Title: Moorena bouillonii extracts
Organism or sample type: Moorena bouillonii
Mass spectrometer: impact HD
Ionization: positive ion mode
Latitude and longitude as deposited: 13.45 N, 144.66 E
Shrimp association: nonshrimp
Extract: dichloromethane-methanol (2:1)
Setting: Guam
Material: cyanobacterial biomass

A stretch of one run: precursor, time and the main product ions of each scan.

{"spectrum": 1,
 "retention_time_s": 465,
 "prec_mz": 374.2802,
 "ms2": [[95.0546, 529], [162.0175, 609], [374.2798, 10000]]}

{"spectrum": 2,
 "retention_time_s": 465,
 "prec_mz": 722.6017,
 "ms2": [[104.0338, 859], [105.0415, 1388], [106.0454, 124], [155.0281, 85], [258.0834, 52], [259.1009, 253], [261.0948, 63], [344.1775, 51], [350.3652, 172], [410.3926, 65], [454.3215, 126], [526.3894, 84], [527.3842, 61], [600.5270, 775], [601.5284, 273], [602.5279, 256], [603.5273, 112], [618.5463, 65], [619.5347, 58], [685.4456, 98], [719.5173, 64], [719.5750, 116], [719.6525, 136], [719.7225, 94], [720.4584, 70], [720.5928, 271], [720.6981, 161], [722.6022, 10000]]}

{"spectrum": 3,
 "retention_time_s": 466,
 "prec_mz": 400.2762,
 "ms2": [[109.0727, 391], [123.0144, 707], [197.0588, 415], [255.1025, 403], [400.2760, 10000]]}

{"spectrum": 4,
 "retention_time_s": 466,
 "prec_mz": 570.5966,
 "ms2": [[105.0408, 182], [179.0471, 223], [193.0581, 205], [197.0581, 175], [223.0807, 231], [267.1048, 218], [294.3098, 216], [307.1375, 172], [546.5936, 180], [567.2774, 223], [567.5095, 234], [568.3678, 175], [568.4047, 182], [568.4965, 264], [568.5801, 1027], [570.5969, 10000]]}

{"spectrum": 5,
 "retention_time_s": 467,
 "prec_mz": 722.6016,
 "ms2": [[71.0540, 63], [104.0335, 450], [105.0413, 1395], [106.0442, 128], [109.0723, 56], [155.0291, 60], [259.0985, 173], [267.1839, 75], [350.3681, 93], [351.1708, 52], [351.3737, 103], [438.3953, 65], [456.3225, 74], [459.3363, 76], [526.3830, 141], [600.5257, 597], [601.5294, 309], [602.5233, 275], [603.5236, 106], [641.4720, 53], [685.4348, 62], [718.7260, 53], [719.5192, 92], [719.5661, 97], [719.6520, 153], [720.5847, 279], [720.6385, 166], [720.6879, 149], [722.6021, 10000]]}

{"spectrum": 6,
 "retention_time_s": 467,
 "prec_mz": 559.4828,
 "ms2": [[88.0818, 332], [105.0412, 329], [119.0596, 275], [123.0905, 321], [140.0113, 318], [161.0371, 218], [163.0541, 269], [198.0970, 266], [210.0961, 495], [237.1025, 223], [262.1330, 389], [264.1458, 215], [276.1469, 1879], [277.1496, 421], [290.1671, 427], [311.2878, 232], [454.3723, 278], [472.3759, 687], [473.3755, 481], [556.4144, 206], [556.5073, 1234], [556.5793, 10000], [557.3972, 384], [557.4853, 911], [557.5820, 5029], [559.4807, 1981]]}

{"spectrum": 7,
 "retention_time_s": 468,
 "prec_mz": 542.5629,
 "ms2": [[123.0160, 238], [195.0791, 276], [209.0598, 184], [223.0827, 240], [255.1030, 152], [271.1074, 152], [311.2802, 159], [364.3876, 156], [472.4868, 238], [473.4853, 177], [540.4562, 299], [540.5399, 270], [542.5636, 10000]]}

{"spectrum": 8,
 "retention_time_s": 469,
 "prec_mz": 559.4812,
 "ms2": [[83.0525, 202], [88.0799, 211], [91.0231, 224], [105.0420, 462], [123.0162, 206], [123.0912, 221], [135.0557, 266], [161.0394, 290], [195.0834, 245], [206.0654, 831], [210.0935, 523], [222.0981, 260], [264.1476, 260], [276.1483, 2771], [277.1526, 686], [278.1642, 224], [289.2768, 218], [290.1629, 402], [313.2817, 299], [331.2874, 206], [334.2312, 290], [454.3622, 768], [472.3705, 1257], [473.3843, 384], [486.4994, 644], [541.4733, 293], [556.5074, 1387], [556.5795, 10000], [557.2788, 320], [557.3817, 260], [557.4824, 762], [557.5198, 647], [557.5839, 6616], [559.4795, 2935]]}

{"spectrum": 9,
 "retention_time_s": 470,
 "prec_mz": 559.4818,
 "ms2": [[88.0813, 368], [95.0550, 456], [105.0403, 342], [135.0568, 350], [137.0302, 275], [158.9408, 204], [163.0550, 245], [181.0630, 327], [198.0941, 280], [206.0658, 485], [210.0954, 645], [213.1824, 269], [222.0962, 435], [236.1165, 245], [251.1069, 202], [262.1286, 374], [276.1477, 2120], [277.1513, 514], [329.2720, 219], [444.3385, 304], [454.3656, 660], [472.3713, 1437], [473.3797, 1098], [474.3711, 245], [487.5034, 213], [541.4706, 339], [556.5071, 736], [556.5805, 10000], [557.3148, 248], [557.4077, 277], [557.4836, 684], [557.5840, 5254], [559.4800, 2961]]}

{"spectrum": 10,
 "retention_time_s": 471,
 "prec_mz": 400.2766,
 "ms2": [[88.0836, 471], [197.0999, 341], [364.3116, 346], [400.2757, 10000]]}

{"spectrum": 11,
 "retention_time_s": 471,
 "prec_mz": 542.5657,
 "ms2": [[195.0822, 134], [197.0601, 261], [283.2448, 160], [284.2791, 181], [311.2879, 160], [472.4805, 175], [540.4081, 253], [540.4479, 235], [540.5533, 271], [542.5636, 10000]]}

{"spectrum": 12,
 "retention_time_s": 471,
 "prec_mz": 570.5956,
 "ms2": [[121.0745, 177], [123.0155, 351], [181.0625, 263], [223.0781, 182], [251.1131, 169], [290.1755, 187], [546.5952, 167], [567.2955, 177], [567.4441, 242], [568.4880, 341], [568.5786, 639], [570.5964, 10000]]}

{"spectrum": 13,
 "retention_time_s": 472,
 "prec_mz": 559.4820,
 "ms2": [[139.0881, 207], [145.0768, 210], [163.0545, 297], [181.0652, 205], [196.0798, 229], [210.0960, 417], [222.0975, 518], [276.1477, 2981], [277.1504, 483], [290.1642, 453], [341.2715, 215], [426.3670, 246], [444.3737, 246], [454.3628, 237], [471.4046, 267], [472.3771, 1205], [473.3748, 396], [501.2437, 210], [541.4694, 330], [556.5809, 10000], [557.2983, 316], [557.3911, 338], [557.4803, 731], [557.5833, 4736], [559.4821, 2209]]}

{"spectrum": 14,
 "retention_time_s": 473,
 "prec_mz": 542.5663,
 "ms2": [[123.0147, 311], [123.0912, 143], [183.0421, 181], [237.0970, 242], [257.2217, 139], [284.2795, 221], [291.1788, 158], [472.4947, 257], [502.4547, 179], [539.4734, 225], [540.5366, 383], [542.5637, 10000]]}

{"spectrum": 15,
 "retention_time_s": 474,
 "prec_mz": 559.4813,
 "ms2": [[105.0420, 350], [181.0639, 265], [206.0651, 305], [209.0587, 216], [210.0982, 524], [222.0972, 376], [237.0930, 214], [262.1282, 268], [276.1489, 1252], [277.1495, 353], [290.1625, 316], [329.2765, 216], [454.3701, 444], [472.3761, 1147], [473.3747, 333], [486.5027, 333], [556.4446, 222], [556.5098, 954], [556.5809, 10000], [557.3995, 262], [557.4426, 433], [557.5042, 956], [557.5840, 5762], [559.4777, 1709]]}

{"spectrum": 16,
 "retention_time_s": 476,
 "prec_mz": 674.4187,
 "ms2": [[97.0698, 313], [98.0738, 267], [102.0257, 991], [111.0881, 304], [158.0955, 696], [181.0608, 263], [226.1624, 243], [234.1299, 1065], [246.0381, 246], [248.0401, 270], [352.3842, 352], [376.3793, 265], [378.1184, 518], [380.1122, 231], [380.3496, 236], [398.3940, 595], [406.3951, 316], [436.4097, 10000], [437.4139, 2524], [438.4163, 550], [585.5544, 480], [586.5659, 282], [612.3615, 2080], [613.3627, 750], [614.3575, 1830], [615.3673, 468], [616.3576, 236], [618.5475, 313], [656.4131, 243], [670.6537, 627], [671.4865, 304], [671.6049, 962], [671.6503, 2065], [672.4191, 1279], [672.6470, 1924], [674.4141, 629]]}

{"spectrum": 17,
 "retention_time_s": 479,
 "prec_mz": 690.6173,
 "ms2": [[169.0441, 225], [406.3179, 207], [600.5295, 423], [618.5388, 250], [687.4436, 967], [688.4475, 327], [688.6179, 10000], [690.6166, 3784]]}

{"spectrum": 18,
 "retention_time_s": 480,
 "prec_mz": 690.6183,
 "ms2": [[169.0440, 218], [225.1121, 231], [600.5239, 352], [601.5291, 214], [618.5376, 271], [687.4449, 1432], [688.4473, 363], [688.6176, 10000], [690.6179, 3743]]}

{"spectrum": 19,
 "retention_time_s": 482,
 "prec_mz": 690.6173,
 "ms2": [[600.5270, 423], [601.5316, 250], [618.5395, 303], [687.4440, 2629], [688.4479, 584], [688.6177, 10000], [690.6179, 3911]]}

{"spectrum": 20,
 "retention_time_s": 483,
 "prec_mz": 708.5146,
 "ms2": [[90.0616, 511], [97.0729, 247], [168.1184, 214], [295.1407, 208], [380.3814, 283], [436.4113, 202], [439.1990, 1772], [440.1994, 322], [459.3477, 331], [495.2645, 8647], [496.2665, 3340], [497.2709, 590], [551.3276, 10000], [552.3312, 3877], [553.3357, 304], [607.3907, 8208], [608.3950, 4480], [609.3940, 1279], [646.3696, 202], [663.4537, 6602], [664.4576, 3633], [665.4595, 581], [666.4551, 256], [687.4726, 280], [705.5002, 226], [705.6292, 1869], [706.3704, 211], [706.6183, 906], [706.7104, 424], [708.5213, 298]]}

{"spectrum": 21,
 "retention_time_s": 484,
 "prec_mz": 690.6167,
 "ms2": [[169.0441, 244], [600.5261, 448], [618.5375, 284], [687.4437, 2859], [688.4464, 747], [688.6173, 10000], [690.6163, 3833]]}

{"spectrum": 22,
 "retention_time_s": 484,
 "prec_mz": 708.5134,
 "ms2": [[90.0612, 347], [105.0419, 508], [109.0761, 233], [117.0423, 291], [163.0520, 326], [311.2869, 434], [436.4127, 257], [439.1990, 1917], [440.2020, 512], [495.2631, 9331], [496.2661, 2788], [497.2726, 995], [551.3278, 10000], [552.3313, 3743], [553.3362, 1027], [607.3914, 9648], [608.3957, 4080], [609.3989, 1110], [663.4537, 7417], [664.4581, 3584], [665.4579, 878], [687.4715, 471], [704.7066, 304], [705.3873, 229], [705.5017, 781], [705.6232, 1433], [706.5569, 502], [706.6080, 1024], [706.6513, 775]]}

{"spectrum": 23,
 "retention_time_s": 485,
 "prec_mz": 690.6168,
 "ms2": [[225.1132, 201], [600.5286, 451], [618.5377, 279], [687.4442, 2544], [688.4479, 526], [688.6180, 10000], [690.6171, 3784]]}

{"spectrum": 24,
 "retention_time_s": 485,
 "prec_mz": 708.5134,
 "ms2": [[90.0610, 397], [109.0404, 217], [237.0967, 447], [311.2898, 302], [370.0380, 265], [383.1367, 299], [439.1970, 1531], [440.2120, 387], [495.2641, 8955], [496.2673, 2900], [497.2621, 252], [551.3275, 10000], [552.3291, 3792], [553.3397, 608], [607.3913, 8506], [608.3915, 3987], [609.3892, 410], [663.4566, 6152], [664.4581, 3940], [665.4590, 885], [687.4689, 356], [688.4767, 261], [705.3878, 233], [705.4686, 290], [705.5117, 737], [705.6506, 1553], [706.5026, 252], [706.6071, 1481], [706.6447, 1451], [706.7228, 299], [708.5179, 378]]}

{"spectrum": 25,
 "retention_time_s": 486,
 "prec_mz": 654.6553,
 "ms2": [[105.0416, 230], [120.0536, 109], [121.0609, 153], [134.0735, 188], [135.0814, 95], [176.1237, 88], [181.0701, 96], [191.1467, 161], [260.2309, 96], [283.2488, 151], [284.2542, 107], [288.2579, 91], [298.2704, 108], [311.2848, 186], [316.2816, 99], [318.3016, 92], [332.3278, 89], [335.2104, 424], [336.2177, 241], [372.3548, 308], [386.3761, 89], [566.5700, 125], [584.5732, 188], [594.2992, 111], [638.5982, 141], [639.6053, 101], [651.5101, 146], [651.5573, 109], [651.6484, 184], [652.3979, 99], [652.4760, 312], [652.5795, 430], [652.6406, 521], [654.6549, 10000]]}

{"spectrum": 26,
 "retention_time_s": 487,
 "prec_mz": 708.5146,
 "ms2": [[90.0612, 713], [246.0973, 293], [311.2906, 407], [312.2933, 334], [370.0503, 293], [408.2718, 293], [424.3463, 281], [439.1988, 872], [440.2048, 464], [495.2638, 8394], [496.2668, 2454], [497.2578, 355], [551.3274, 10000], [552.3304, 3989], [553.3348, 489], [607.3915, 9390], [608.3935, 4221], [609.4009, 1133], [663.4554, 6992], [664.4623, 3162], [665.4745, 656], [687.4747, 285], [704.7031, 367], [705.5113, 688], [705.6403, 1875], [706.4982, 469], [706.6183, 1528], [706.6575, 1537], [706.7192, 611], [708.5114, 505]]}

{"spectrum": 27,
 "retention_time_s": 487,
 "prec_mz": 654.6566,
 "ms2": [[121.0635, 150], [134.0710, 324], [135.0785, 140], [177.1334, 102], [190.1417, 106], [191.1464, 110], [279.1442, 82], [281.1999, 88], [283.2507, 264], [310.3354, 79], [311.2842, 224], [318.3063, 100], [331.3267, 81], [335.2099, 607], [336.2124, 136], [344.3237, 178], [364.3874, 88], [368.3450, 78], [370.3286, 93], [372.3595, 243], [386.3700, 145], [387.3725, 117], [402.3725, 111], [414.3547, 74], [585.5870, 74], [638.5978, 116], [651.4118, 87], [651.4874, 158], [651.5520, 102], [651.5961, 101], [651.6595, 93], [652.4068, 126], [652.4789, 307], [652.5649, 381], [652.6461, 595], [654.6563, 10000]]}

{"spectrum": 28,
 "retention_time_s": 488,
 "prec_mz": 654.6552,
 "ms2": [[105.0420, 91], [121.0623, 167], [123.0902, 107], [134.0721, 250], [135.0781, 138], [190.1401, 96], [197.0589, 138], [265.2418, 103], [283.2550, 245], [284.2528, 93], [288.2630, 154], [311.2845, 272], [318.3111, 132], [319.2489, 110], [331.3130, 133], [335.2108, 939], [336.2173, 205], [344.3239, 170], [364.3828, 127], [370.3303, 118], [372.3569, 398], [386.3719, 133], [414.3461, 103], [566.5682, 212], [584.5729, 235], [594.3035, 123], [638.5869, 128], [651.4982, 276], [651.5917, 217], [651.6675, 112], [652.4721, 291], [652.5649, 593], [652.6287, 495], [652.6689, 461], [652.7271, 107], [654.6548, 10000]]}

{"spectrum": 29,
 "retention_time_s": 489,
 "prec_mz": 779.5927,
 "ms2": [[209.0619, 255], [470.4004, 304], [581.4294, 1813], [582.4359, 358], [583.4449, 280], [655.6380, 460], [656.6351, 251], [775.7247, 251], [776.5359, 251], [776.6568, 411], [776.6973, 545], [776.7405, 694], [777.5706, 439], [777.6959, 492], [777.7444, 443], [779.5923, 10000]]}

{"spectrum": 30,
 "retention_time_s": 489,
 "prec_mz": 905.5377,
 "ms2": [[554.1992, 201], [567.2174, 3083], [568.2181, 1959], [569.2128, 1543], [570.2206, 270], [575.2715, 207], [591.2582, 255], [626.2312, 2524], [627.2382, 10000], [628.2400, 4595], [629.2354, 3870], [630.2404, 1403], [631.2611, 533], [661.3037, 404], [708.5215, 301], [903.5394, 255], [905.5375, 4929]]}

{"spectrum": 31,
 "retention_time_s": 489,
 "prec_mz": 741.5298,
 "ms2": [[105.0414, 163], [123.0142, 332], [353.1534, 204], [384.3565, 224], [459.2349, 190], [512.3755, 253], [540.3993, 815], [541.3990, 190], [542.4115, 236], [600.5357, 308], [620.5425, 204], [655.4930, 1487], [656.5007, 711], [657.4999, 268], [710.5333, 406], [737.6393, 187], [737.6818, 187], [738.5097, 352], [738.5789, 2056], [738.6489, 534], [738.7026, 800], [738.7892, 396], [739.3339, 253], [739.4769, 411], [739.5696, 1235], [739.6692, 844], [739.7336, 601], [741.5306, 10000]]}

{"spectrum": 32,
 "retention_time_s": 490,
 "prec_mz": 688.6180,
 "ms2": [[155.0278, 88], [157.0255, 52], [168.0372, 121], [169.0456, 160], [171.0419, 63], [182.0537, 56], [210.0856, 74], [211.0962, 54], [225.1118, 158], [308.2039, 52], [330.3064, 151], [350.2538, 89], [352.2634, 55], [378.2872, 69], [406.3207, 186], [407.3210, 51], [408.3168, 54], [420.3348, 64], [422.3530, 84], [436.3305, 64], [600.5257, 423], [601.5309, 218], [602.5272, 176], [618.5377, 256], [619.5383, 130], [620.5403, 86], [685.4382, 751], [685.5435, 50], [685.6664, 124], [686.4408, 491], [686.5489, 55], [686.6002, 165], [686.6833, 96], [688.6176, 10000]]}

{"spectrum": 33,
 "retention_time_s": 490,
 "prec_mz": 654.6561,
 "ms2": [[105.0422, 183], [121.0624, 128], [134.0722, 229], [177.1311, 131], [190.1384, 109], [191.1464, 122], [204.1631, 96], [260.2244, 143], [269.2345, 98], [274.2447, 109], [281.1989, 100], [283.2525, 327], [298.2691, 108], [311.2817, 175], [318.3094, 99], [331.3197, 92], [335.2102, 1152], [336.2153, 132], [337.1504, 83], [372.3549, 246], [384.3571, 90], [387.3751, 85], [398.3569, 179], [419.3190, 103], [566.5678, 112], [584.5748, 119], [615.4456, 101], [638.6021, 174], [651.4970, 183], [651.5684, 126], [651.6570, 153], [652.3831, 87], [652.5054, 337], [652.5629, 673], [652.6390, 665], [654.6545, 10000]]}

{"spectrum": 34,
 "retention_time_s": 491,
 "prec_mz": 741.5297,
 "ms2": [[88.0805, 120], [105.0414, 159], [123.0154, 139], [197.0579, 132], [309.1183, 138], [540.4034, 460], [541.4011, 195], [600.5225, 153], [618.5422, 176], [655.4921, 1727], [656.4977, 906], [657.4930, 289], [658.4971, 117], [710.5372, 237], [738.5736, 1078], [738.7872, 268], [739.3782, 124], [739.4877, 270], [739.5903, 798], [739.6609, 403], [739.7285, 382], [741.5303, 10000]]}

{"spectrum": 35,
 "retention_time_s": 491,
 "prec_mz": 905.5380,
 "ms2": [[531.2309, 246], [567.2158, 2974], [568.2201, 1307], [569.2104, 1235], [570.2152, 348], [575.2632, 360], [626.2269, 2296], [627.2359, 10000], [628.2399, 4233], [629.2366, 3743], [630.2333, 913], [631.2595, 582], [661.2985, 524], [662.3013, 415], [902.5906, 214], [903.5627, 699], [905.5409, 4319]]}

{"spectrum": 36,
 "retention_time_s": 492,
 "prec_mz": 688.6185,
 "ms2": [[155.0279, 111], [168.0366, 115], [169.0444, 167], [210.0888, 62], [224.1036, 51], [225.1118, 172], [226.1137, 59], [294.1869, 62], [330.3064, 140], [350.2524, 109], [378.2858, 59], [406.3199, 163], [407.3222, 51], [420.3339, 99], [421.3416, 52], [422.3502, 69], [600.5239, 345], [601.5308, 139], [602.5244, 116], [618.5353, 232], [619.5402, 129], [620.5349, 106], [685.4371, 430], [685.6247, 52], [685.6709, 110], [686.4424, 315], [686.6046, 158], [688.6180, 10000]]}

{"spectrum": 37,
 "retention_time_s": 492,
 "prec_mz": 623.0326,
 "ms2": [[287.9401, 791], [289.9337, 634], [309.9368, 440], [311.9398, 383], [329.9440, 373], [331.9435, 1145], [333.9460, 375], [351.9542, 695], [393.9642, 1810], [395.9605, 390], [413.9721, 1564], [415.9674, 1682], [455.9818, 2045], [457.9754, 477], [475.9911, 1951], [477.9857, 3473], [478.9879, 429], [540.0044, 9236], [541.0110, 1000], [558.0174, 2934], [559.0215, 370], [619.6044, 620], [620.6089, 1410], [623.0310, 10000]]}

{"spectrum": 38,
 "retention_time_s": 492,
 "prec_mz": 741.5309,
 "ms2": [[137.0336, 59], [178.0641, 63], [193.0672, 81], [235.1163, 66], [295.1371, 70], [400.3102, 60], [414.3600, 63], [540.3951, 186], [541.4045, 78], [569.4465, 133], [570.4493, 87], [600.5259, 84], [601.5282, 80], [618.5344, 123], [655.4910, 1687], [656.4990, 674], [657.5002, 160], [658.5048, 92], [737.6044, 60], [738.4866, 61], [738.5944, 614], [738.7975, 107], [739.4677, 131], [739.6014, 366], [739.6691, 293], [739.7382, 308], [741.5301, 10000]]}

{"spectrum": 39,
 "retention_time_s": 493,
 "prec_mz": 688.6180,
 "ms2": [[155.0271, 98], [157.0259, 64], [168.0370, 157], [169.0441, 164], [171.0412, 61], [224.1031, 73], [225.1118, 154], [294.1886, 59], [330.3072, 141], [331.3075, 66], [352.2647, 68], [378.2867, 68], [406.3208, 133], [408.3184, 82], [420.3374, 110], [421.3435, 58], [422.3420, 70], [600.5287, 421], [601.5317, 179], [602.5233, 133], [603.5328, 56], [618.5369, 350], [619.5418, 110], [620.5403, 73], [685.4377, 372], [685.5483, 53], [685.6736, 107], [686.4396, 223], [686.6005, 144], [688.6178, 10000]]}

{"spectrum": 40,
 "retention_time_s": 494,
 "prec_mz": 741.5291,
 "ms2": [[181.0589, 54], [462.3099, 62], [540.3983, 124], [541.3950, 61], [557.4238, 54], [569.4533, 206], [570.4587, 71], [601.5251, 71], [618.5410, 87], [653.6319, 57], [655.4944, 2083], [656.4946, 816], [657.4954, 179], [738.5944, 473], [738.7806, 112], [739.3427, 100], [739.4492, 68], [739.4933, 113], [739.6030, 314], [739.6757, 162], [739.7392, 198], [741.5295, 10000]]}
